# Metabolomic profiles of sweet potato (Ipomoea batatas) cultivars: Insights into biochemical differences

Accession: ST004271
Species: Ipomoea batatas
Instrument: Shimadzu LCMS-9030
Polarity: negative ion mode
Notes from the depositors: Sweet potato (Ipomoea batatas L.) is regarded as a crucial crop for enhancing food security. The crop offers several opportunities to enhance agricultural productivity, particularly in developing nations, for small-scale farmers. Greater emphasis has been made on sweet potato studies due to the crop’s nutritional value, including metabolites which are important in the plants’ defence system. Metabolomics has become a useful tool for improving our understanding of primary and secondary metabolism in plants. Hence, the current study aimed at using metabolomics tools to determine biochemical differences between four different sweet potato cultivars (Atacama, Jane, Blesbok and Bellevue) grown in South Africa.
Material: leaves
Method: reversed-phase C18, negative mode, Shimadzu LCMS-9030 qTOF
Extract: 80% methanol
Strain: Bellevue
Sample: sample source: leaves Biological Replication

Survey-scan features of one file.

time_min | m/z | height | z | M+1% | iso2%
0.49 | 162.8388 | 1.0e3 | - | - | -
0.49 | 160.8424 | 1.1e3 | - | - | -
0.49 | 226.9661 | 1.3e3 | - | - | -
0.50 | 275.9057 | 1.1e3 | - | - | -
0.50 | 322.9417 | 1.7e3 | 1 | 36 | -
0.50 | 340.9461 | 1.3e3 | - | - | -
0.50 | 304.9097 | 8.2e2 | - | - | -
0.50 | 264.9276 | 2.4e3 | 1 | 26 | -
0.50 | 376.9113 | 1.9e3 | - | - | -
0.50 | 380.9265 | 1.8e3 | - | - | -
0.50 | 494.9080 | 1.7e3 | - | - | -
0.50 | 389.8874 | 1.3e3 | - | - | -
0.50 | 263.9313 | 1.2e3 | - | - | -
0.50 | 496.9079 | 1.2e3 | - | - | -
0.50 | 495.9100 | 1.1e3 | - | - | -
0.50 | 458.8722 | 1.0e3 | - | - | -
0.51 | 418.8909 | 1.5e3 | - | - | -
0.51 | 378.9086 | 1.4e3 | - | - | -
0.51 | 454.9281 | 1.2e3 | - | - | -
0.51 | 462.8953 | 1.1e3 | - | - | -
0.51 | 464.8939 | 9.6e2 | - | - | -
0.51 | 402.9172 | 1.7e3 | - | - | -
0.51 | 417.8923 | 9.2e2 | - | - | -
0.51 | 377.9122 | 8.7e2 | - | - | -
0.51 | 654.8833 | 1.5e3 | 1 | 67 | 98
0.51 | 506.8952 | 9.7e2 | - | - | -
0.51 | 517.9019 | 9.2e2 | - | - | -
0.51 | 658.8828 | 9.2e2 | - | - | -
0.51 | 672.8896 | 8.2e2 | - | - | -
0.51 | 488.9037 | 8.1e2 | - | - | -
0.52 | 587.9076 | 2.5e3 | - | - | -
0.52 | 902.8524 | 1.7e3 | 1 | 69 | 75
0.52 | 759.8770 | 1.6e3 | - | - | -
0.52 | 560.9096 | 1.6e3 | 1 | 54 | 51
0.52 | 559.9122 | 1.4e3 | - | - | -
0.52 | 701.8875 | 1.1e3 | - | - | -
0.52 | 645.8977 | 1.1e3 | - | - | -
0.52 | 674.8906 | 1.1e3 | - | - | -
0.52 | 742.8729 | 1.1e3 | - | - | -
0.52 | 616.8998 | 9.4e2 | - | - | -
0.52 | 733.8801 | 8.8e2 | - | - | -
0.52 | 403.9196 | 8.5e2 | - | - | -
0.52 | 513.9067 | 3.2e3 | - | - | -
0.52 | 588.9053 | 2.8e3 | 1 | 59 | 39
0.52 | 628.8849 | 2.5e3 | 1 | 63 | 47
0.52 | 558.9104 | 1.6e3 | - | - | -
0.52 | 873.8561 | 1.5e3 | 2 | 56 | -
0.52 | 788.8727 | 1.3e3 | - | - | -
0.52 | 930.8446 | 1.2e3 | 1 | 88 | 86
0.52 | 789.8715 | 1.2e3 | - | - | -
0.52 | 901.8541 | 1.2e3 | - | - | -
0.52 | 787.8724 | 1.1e3 | - | - | -
0.52 | 989.8375 | 1.1e3 | - | - | -
0.52 | 987.8307 | 1.1e3 | - | - | -
0.52 | 673.8929 | 9.4e2 | - | - | -
0.52 | 786.8712 | 8.9e2 | - | - | -
0.52 | 518.8975 | 8.3e2 | - | - | -
0.52 | 541.9031 | 3.3e3 | - | - | -
0.52 | 586.9059 | 2.9e3 | - | - | -
0.52 | 515.9048 | 2.4e3 | - | - | -
0.52 | 516.9006 | 2.1e3 | - | - | -
0.52 | 626.8877 | 2.0e3 | - | - | -
0.52 | 760.8767 | 1.7e3 | - | - | -
0.52 | 627.8881 | 1.7e3 | - | - | -
0.52 | 702.8873 | 1.5e3 | 1 | 65 | 50
0.52 | 874.8549 | 1.5e3 | 1 | 89 | 62
0.52 | 816.8664 | 1.4e3 | - | - | -
0.52 | 872.8539 | 1.4e3 | - | - | -
0.52 | 761.8773 | 1.4e3 | 1 | 60 | -
0.52 | 846.8579 | 1.2e3 | - | - | -
0.52 | 614.9016 | 8.5e2 | - | - | -
0.53 | 730.8800 | 1.7e3 | 1 | 73 | 64
0.53 | 844.8558 | 1.4e3 | - | - | -
0.53 | 646.8944 | 1.2e3 | - | - | -
0.53 | 670.8656 | 2.2e3 | - | - | -
0.54 | 672.8647 | 2.0e3 | 1 | 62 | -
0.54 | 756.8445 | 1.4e3 | - | - | -
0.54 | 624.8626 | 1.0e3 | - | - | -
0.54 | 506.8786 | 9.7e2 | - | - | -
0.54 | 510.8805 | 2.4e3 | - | - | -
0.54 | 470.9015 | 2.0e3 | - | - | -
0.54 | 560.8849 | 1.7e3 | - | - | -
0.54 | 511.8826 | 1.5e3 | - | - | -
0.54 | 471.9024 | 1.1e3 | - | - | -
0.54 | 364.9009 | 1.1e3 | - | - | -
0.54 | 396.9007 | 2.6e3 | 1 | 41 | 60
0.54 | 476.8581 | 2.1e3 | 1 | 51 | 47
0.54 | 668.8445 | 1.4e3 | 1 | 63 | -
0.54 | 590.8390 | 1.1e3 | - | - | -
0.54 | 592.8390 | 1.0e3 | - | - | -
0.54 | 392.8966 | 9.3e2 | - | - | -
0.54 | 288.9362 | 9.1e2 | - | - | -
0.55 | 526.8662 | 3.3e3 | 1 | 38 | 50
0.55 | 278.9157 | 2.1e3 | - | - | -
0.55 | 560.8198 | 1.9e3 | - | - | -
0.55 | 562.8170 | 1.7e3 | - | - | -
0.55 | 362.8784 | 1.6e3 | - | - | -
0.55 | 725.8065 | 1.1e3 | - | - | -
0.55 | 130.9834 | 9.6e2 | - | - | -
0.55 | 115.9898 | 8.9e2 | - | - | -
0.55 | 356.9204 | 2.8e3 | 1 | 34 | 38
0.55 | 446.8393 | 2.1e3 | 1 | 37 | 57
0.55 | 638.8245 | 2.0e3 | 1 | 54 | 95
0.55 | 724.7876 | 2.0e3 | - | - | -
0.55 | 722.7860 | 1.6e3 | - | - | -
0.55 | 644.7809 | 1.3e3 | - | - | -
0.55 | 646.7812 | 1.3e3 | - | - | -
0.55 | 234.9348 | 1.1e3 | - | - | -
0.55 | 524.8443 | 3.3e3 | 1 | 43 | 65
0.55 | 444.8806 | 1.4e3 | - | - | -
0.55 | 530.8010 | 1.3e3 | - | - | -
0.55 | 616.7597 | 1.2e3 | - | - | -
0.55 | 728.7432 | 1.1e3 | - | - | -
0.55 | 694.7701 | 1.0e3 | - | - | -
0.55 | 164.9344 | 1.0e3 | - | - | -
0.56 | 608.8057 | 3.0e3 | 1 | 36 | 69
0.56 | 430.8535 | 1.5e3 | - | - | -
0.56 | 692.7644 | 1.4e3 | - | - | -
0.56 | 614.7630 | 1.4e3 | - | - | -
0.56 | 332.8585 | 1.3e3 | - | - | -
0.56 | 432.8517 | 1.2e3 | - | - | -
0.56 | 382.1359 | 1.2e3 | - | - | -
0.56 | 600.7745 | 9.8e2 | - | - | -
0.56 | 684.7394 | 9.3e2 | - | - | -
0.56 | 682.7397 | 9.2e2 | - | - | -
0.56 | 500.7812 | 8.2e2 | - | - | -
0.56 | 248.8970 | 1.8e3 | - | - | -
0.56 | 402.8322 | 1.4e3 | - | - | -
0.56 | 289.9496 | 1.3e3 | - | - | -
0.56 | 494.8252 | 1.1e3 | - | - | -
0.56 | 516.8143 | 9.9e2 | - | - | -
0.56 | 598.7764 | 9.6e2 | - | - | -
0.56 | 128.9592 | 2.3e3 | - | - | -
0.56 | 400.8343 | 2.3e3 | - | - | -
0.56 | 401.0175 | 1.8e3 | - | - | -
0.56 | 316.8729 | 1.7e3 | - | - | -
0.56 | 148.9493 | 1.7e3 | - | - | -
0.56 | 416.8211 | 1.3e3 | - | - | -
0.56 | 302.8399 | 1.1e3 | - | - | -
0.56 | 484.7971 | 8.2e2 | - | - | -
0.57 | 296.8819 | 1.6e3 | - | - | -
0.57 | 232.9113 | 1.4e3 | - | - | -
0.57 | 427.8535 | 1.3e3 | - | - | -
0.57 | 318.8706 | 1.1e3 | - | - | -
0.57 | 343.8920 | 1.4e3 | - | - | -
0.57 | 417.8249 | 9.3e2 | - | - | -
0.57 | 545.1135 | 2.0e3 | - | - | -
0.57 | 535.0852 | 1.1e3 | - | - | -
0.58 | 145.9493 | 1.3e3 | - | - | -
0.58 | 175.9683 | 1.0e3 | - | - | -
0.58 | 118.9301 | 9.3e2 | - | - | -
0.59 | 299.0984 | 2.8e3 | - | - | -
0.59 | 461.0476 | 2.7e3 | - | - | -
0.59 | 162.9395 | 1.7e3 | - | - | -
0.59 | 488.0672 | 1.5e3 | - | - | -
0.59 | 463.0460 | 1.4e3 | - | - | -
0.59 | 291.0659 | 8.9e2 | - | - | -
0.59 | 253.0929 | 2.0e3 | - | - | -
0.59 | 380.0874 | 1.9e3 | - | - | -
0.59 | 275.0174 | 1.2e3 | - | - | -
0.59 | 242.0517 | 2.0e3 | - | - | -
0.59 | 451.0187 | 2.0e3 | - | - | -
0.59 | 446.1528 | 1.5e3 | - | - | -
0.59 | 453.0162 | 1.3e3 | - | - | -
0.59 | 264.9877 | 1.1e3 | - | - | -
0.59 | 460.1675 | 8.9e2 | - | - | -
0.59 | 418.0073 | 8.5e2 | - | - | -
0.60 | 447.1371 | 2.1e3 | - | - | -
0.60 | 161.0450 | 2.0e3 | - | - | -
0.60 | 289.0699 | 1.6e3 | - | - | -
0.60 | 146.0454 | 1.4e3 | - | - | -
0.60 | 276.0334 | 1.3e3 | - | - | -
0.60 | 264.9893 | 9.5e2 | - | - | -
0.60 | 390.9882 | 8.6e2 | - | - | -
0.60 | 316.0890 | 1.2e3 | - | - | -
0.60 | 488.1633 | 9.2e2 | - | - | -
0.60 | 607.2106 | 2.9e3 | 1 | 32 | -
0.60 | 478.0377 | 1.5e3 | - | - | -
0.60 | 401.1313 | 1.2e3 | - | - | -
0.60 | 477.1454 | 9.6e2 | - | - | -
0.61 | 165.0402 | 2.2e3 | - | - | -
0.61 | 267.0725 | 9.9e2 | - | - | -
0.61 | 245.0427 | 9.8e2 | - | - | -
0.61 | 507.1577 | 1.3e3 | - | - | -
0.61 | 415.0417 | 8.2e2 | - | - | -
0.62 | 363.0337 | 2.7e3 | - | - | -
0.62 | 475.1312 | 2.3e3 | - | - | -
0.62 | 193.0609 | 1.8e3 | - | - | -
0.62 | 254.0519 | 1.8e3 | - | - | -
0.62 | 430.8788 | 9.7e2 | - | - | -
0.62 | 233.9655 | 9.6e2 | - | - | -
0.63 | 329.9276 | 1.7e3 | - | - | -
0.63 | 239.0773 | 1.7e3 | - | - | -
0.63 | 304.9919 | 1.1e3 | - | - | -
0.63 | 421.0397 | 1.9e3 | - | - | -
0.63 | 391.1059 | 1.7e3 | - | - | -
0.63 | 254.0153 | 1.3e3 | - | - | -
0.63 | 142.9983 | 8.6e2 | - | - | -
0.64 | 453.1092 | 2.8e3 | - | - | -
0.64 | 195.0508 | 1.7e3 | - | - | -
0.64 | 601.1763 | 9.6e2 | - | - | -
0.64 | 452.9636 | 1.3e3 | - | - | -
0.65 | 333.0627 | 3.3e3 | - | - | -
0.65 | 259.0229 | 1.0e3 | - | - | -
0.65 | 672.0447 | 9.3e2 | - | - | -
0.65 | 400.9536 | 1.8e3 | - | - | -
0.65 | 726.8991 | 1.1e3 | - | - | -
0.65 | 584.9942 | 1.0e3 | - | - | -
0.66 | 571.0929 | 2.0e3 | 1 | 39 | -
0.66 | 498.9162 | 1.1e3 | - | - | -
0.66 | 291.9714 | 1.1e3 | - | - | -
0.66 | 596.8834 | 1.0e3 | - | - | -
0.66 | 496.9156 | 2.5e3 | - | - | -
0.66 | 275.0217 | 2.0e3 | - | - | -
0.66 | 459.9628 | 1.9e3 | - | - | -
0.66 | 682.9555 | 1.3e3 | - | - | -
0.66 | 226.9965 | 1.1e3 | - | - | -
0.66 | 629.0057 | 1.1e3 | - | - | -
0.66 | 547.0389 | 3.3e3 | - | - | -
0.66 | 644.9886 | 1.4e3 | - | - | -
0.66 | 454.9735 | 1.1e3 | - | - | -
0.67 | 688.9430 | 2.9e3 | - | - | -
0.67 | 241.0124 | 1.1e3 | - | - | -
0.67 | 319.0536 | 9.8e2 | - | - | -
0.67 | 707.0182 | 9.8e2 | - | - | -
0.67 | 391.0697 | 9.6e2 | - | - | -
0.67 | 129.0189 | 2.8e3 | - | - | -
0.68 | 415.0062 | 1.4e3 | - | - | -
0.68 | 690.9423 | 9.8e2 | - | - | -
0.68 | 191.2710 | 9.2e2 | - | - | -
0.68 | 557.9314 | 8.7e2 | - | - | -
0.68 | 364.8996 | 2.2e3 | - | - | -
0.68 | 710.9160 | 9.2e2 | - | - | -
0.68 | 689.9463 | 9.1e2 | - | - | -
0.68 | 452.9746 | 1.9e3 | - | - | -
0.68 | 462.8693 | 1.4e3 | - | - | -
0.68 | 500.8246 | 9.1e2 | - | - | -
0.68 | 374.9981 | 8.3e2 | - | - | -
0.69 | 145.0139 | 9.3e2 | - | - | -
0.69 | 112.0117 | 1.7e3 | - | - | -
0.69 | 684.9559 | 9.2e2 | - | - | -
0.69 | 666.9635 | 8.8e2 | - | - | -
0.69 | 846.8396 | 8.6e2 | - | - | -
0.69 | 862.8245 | 8.2e2 | - | - | -
0.69 | 594.8840 | 2.8e3 | - | - | -
0.69 | 460.9588 | 2.0e3 | - | - | -
0.69 | 918.9259 | 1.1e3 | - | - | -
0.69 | 692.8540 | 1.0e3 | - | - | -
0.69 | 219.0146 | 1.0e3 | - | - | -
0.70 | 824.8677 | 1.5e3 | - | - | -
0.70 | 786.9116 | 1.0e3 | - | - | -
0.70 | 191.1491 | 9.5e2 | - | - | -
0.71 | 443.9759 | 1.3e3 | - | - | -
0.71 | 770.9268 | 9.3e2 | - | - | -
0.71 | 730.8074 | 9.3e2 | - | - | -
0.71 | 650.9872 | 3.2e3 | - | - | -
0.71 | 672.9581 | 2.0e3 | 1 | 41 | -
0.72 | 578.9000 | 1.8e3 | - | - | -
0.72 | 597.0439 | 1.1e3 | - | - | -
0.72 | 470.9596 | 1.1e3 | - | - | -
0.72 | 902.9446 | 8.2e2 | - | - | -
0.72 | 433.0032 | 2.9e3 | 1 | 25 | 18
0.72 | 444.9737 | 1.5e3 | - | - | -
0.73 | 417.0184 | 1.5e3 | - | - | -
0.73 | 191.1277 | 1.5e3 | - | - | -
0.73 | 558.9268 | 1.4e3 | - | - | -
0.73 | 407.0160 | 1.3e3 | - | - | -
0.73 | 310.9595 | 1.1e3 | - | - | -
0.73 | 191.2714 | 9.1e2 | - | - | -
0.73 | 676.8699 | 8.2e2 | - | - | -
0.73 | 503.9881 | 8.1e2 | - | - | -
0.73 | 540.9439 | 3.4e3 | 1 | 26 | 30
0.73 | 808.8824 | 1.4e3 | - | - | -
0.73 | 436.9638 | 9.3e2 | - | - | -
0.73 | 191.3125 | 9.1e2 | - | - | -
0.73 | 674.9564 | 8.4e2 | - | - | -
0.74 | 635.0025 | 1.5e3 | 1 | 44 | -
0.74 | 502.9862 | 2.3e3 | - | - | -
0.74 | 473.9147 | 2.3e3 | - | - | -
0.74 | 446.8848 | 1.0e3 | - | - | -
0.75 | 191.1106 | 1.9e3 | - | - | -
0.75 | 441.0765 | 9.3e2 | - | - | -
0.75 | 480.9341 | 8.3e2 | - | - | -
0.75 | 435.9588 | 3.2e3 | - | - | -
0.75 | 440.0809 | 1.5e3 | - | - | -
0.75 | 302.9860 | 8.3e2 | - | - | -
0.76 | 288.9875 | 1.6e3 | - | - | -
0.76 | 371.8829 | 1.1e3 | - | - | -
0.77 | 406.0247 | 1.3e3 | - | - | -
0.78 | 205.0351 | 1.5e3 | - | - | -
0.78 | 319.0548 | 8.8e2 | - | - | -
0.78 | 565.0487 | 9.9e2 | - | - | -
0.78 | 534.1769 | 8.3e2 | - | - | -
0.78 | 432.1088 | 8.2e2 | - | - | -
0.79 | 318.0583 | 1.6e3 | - | - | -
0.79 | 147.0296 | 1.2e3 | - | - | -
0.80 | 513.1145 | 2.3e3 | - | - | -
0.80 | 117.0190 | 8.1e2 | - | - | -
0.80 | 310.9661 | 1.4e3 | - | - | -
0.80 | 453.1121 | 1.3e3 | - | - | -
0.81 | 360.0703 | 9.4e2 | - | - | -
0.81 | 337.0447 | 1.3e3 | - | - | -
0.81 | 505.1420 | 8.3e2 | - | - | -
0.82 | 586.0495 | 9.4e2 | - | - | -
0.83 | 421.0403 | 9.9e2 | - | - | -
0.84 | 484.0163 | 9.4e2 | - | - | -
0.85 | 347.0223 | 1.0e3 | - | - | -
0.85 | 417.0240 | 9.3e2 | - | - | -
0.85 | 415.1462 | 1.1e3 | - | - | -
0.85 | 453.1095 | 1.1e3 | - | - | -
0.86 | 388.1183 | 2.2e3 | - | - | -
0.87 | 467.0507 | 8.8e2 | - | - | -
0.87 | 333.9270 | 8.7e2 | - | - | -
0.88 | 302.9945 | 8.7e2 | - | - | -
0.89 | 483.1158 | 9.6e2 | - | - | -
0.89 | 359.0619 | 8.2e2 | - | - | -
0.89 | 289.9368 | 8.3e2 | - | - | -
0.89 | 342.1129 | 8.4e2 | - | - | -
0.90 | 309.1187 | 1.8e3 | - | - | -
0.90 | 405.0662 | 1.2e3 | - | - | -
0.91 | 411.0245 | 9.1e2 | - | - | -
0.91 | 355.1251 | 8.9e2 | - | - | -
0.91 | 347.0986 | 2.5e3 | - | - | -
0.92 | 403.0361 | 9.6e2 | - | - | -
0.93 | 301.0931 | 1.5e3 | - | - | -
0.95 | 501.1475 | 9.2e2 | - | - | -
0.98 | 378.0690 | 9.0e2 | - | - | -
0.98 | 159.0296 | 2.2e3 | - | - | -
0.98 | 411.0238 | 9.6e2 | - | - | -
0.99 | 429.0892 | 8.3e2 | - | - | -
1.00 | 332.0708 | 9.3e2 | - | - | -
1.03 | 137.0241 | 1.1e3 | - | - | -
1.03 | 153.0190 | 2.3e3 | - | - | -
1.04 | 368.0630 | 1.3e3 | - | - | -
1.04 | 405.1055 | 8.6e2 | - | - | -
1.04 | 475.1106 | 8.1e2 | - | - | -
1.04 | 373.0536 | 8.2e2 | - | - | -
1.05 | 299.0775 | 2.7e3 | - | - | -
1.05 | 341.0435 | 8.2e2 | - | - | -
1.05 | 335.0541 | 1.4e3 | - | - | -
1.06 | 345.0832 | 2.3e3 | - | - | -
1.06 | 311.0777 | 1.4e3 | - | - | -
1.06 | 367.0657 | 9.0e2 | - | - | -
1.08 | 321.0621 | 8.9e2 | - | - | -
1.09 | 164.0717 | 1.1e3 | - | - | -
1.09 | 396.0330 | 9.9e2 | - | - | -
1.10 | 395.0295 | 2.9e3 | - | - | -
1.12 | 273.0021 | 1.1e3 | - | - | -
1.13 | 467.1204 | 1.5e3 | - | - | -
1.15 | 359.0988 | 2.4e3 | - | - | -
1.16 | 463.1098 | 1.0e3 | - | - | -
1.17 | 385.0241 | 2.1e3 | - | - | -
1.17 | 311.1350 | 2.1e3 | - | - | -
1.18 | 304.1514 | 9.9e2 | - | - | -
1.22 | 341.0880 | 2.9e3 | 1 | 22 | -
1.22 | 417.1996 | 1.2e3 | - | - | -
1.22 | 504.1448 | 8.9e2 | - | - | -
1.25 | 153.0191 | 1.7e3 | - | - | -
1.26 | 323.1354 | 1.1e3 | - | - | -
1.26 | 535.0876 | 8.6e2 | - | - | -
1.26 | 503.1417 | 3.0e3 | - | - | -
1.26 | 374.0731 | 1.3e3 | - | - | -
1.29 | 302.0605 | 1.4e3 | - | - | -
1.29 | 347.0544 | 1.1e3 | - | - | -
1.30 | 420.1446 | 9.1e2 | - | - | -
1.30 | 391.0647 | 8.8e2 | - | - | -
1.31 | 498.1625 | 1.1e3 | - | - | -
1.32 | 353.2012 | 2.5e3 | - | - | -
1.36 | 353.3108 | 8.2e2 | - | - | -
1.36 | 377.0802 | 1.1e3 | - | - | -
1.37 | 433.0996 | 2.5e3 | - | - | -
1.37 | 421.0738 | 1.3e3 | - | - | -
1.37 | 218.1033 | 2.8e3 | - | - | -
1.38 | 353.3009 | 1.1e3 | - | - | -
1.39 | 370.0865 | 2.4e3 | - | - | -
1.39 | 461.1490 | 1.1e3 | - | - | -
1.39 | 745.1476 | 1.0e3 | - | - | -
1.40 | 178.9940 | 1.1e3 | - | - | -
1.40 | 315.1089 | 1.0e3 | - | - | -
1.41 | 367.0667 | 8.2e2 | - | - | -
1.42 | 473.0402 | 1.5e3 | - | - | -
1.42 | 495.9954 | 1.5e3 | 1 | 38 | -
1.43 | 351.0735 | 1.0e3 | - | - | -
1.43 | 178.9922 | 1.3e3 | - | - | -
1.43 | 354.2083 | 1.0e3 | - | - | -
1.44 | 203.0825 | 8.8e2 | - | - | -
1.45 | 391.0449 | 2.3e3 | - | - | -
1.45 | 329.0881 | 2.4e3 | - | - | -
1.45 | 279.1087 | 1.0e3 | - | - | -
1.45 | 353.6921 | 1.0e3 | - | - | -
1.46 | 353.3132 | 9.2e2 | - | - | -
1.46 | 723.1792 | 1.3e3 | - | - | -
1.46 | 411.0465 | 1.2e3 | - | - | -
1.47 | 709.1896 | 9.0e2 | - | - | -
1.47 | 421.0656 | 1.6e3 | - | - | -
1.47 | 353.2973 | 1.5e3 | 1 | 39 | -
1.47 | 354.2321 | 8.4e2 | - | - | -
1.48 | 453.0130 | 1.7e3 | - | - | -
1.48 | 421.0701 | 1.5e3 | - | - | -
1.48 | 745.1508 | 1.4e3 | - | - | -
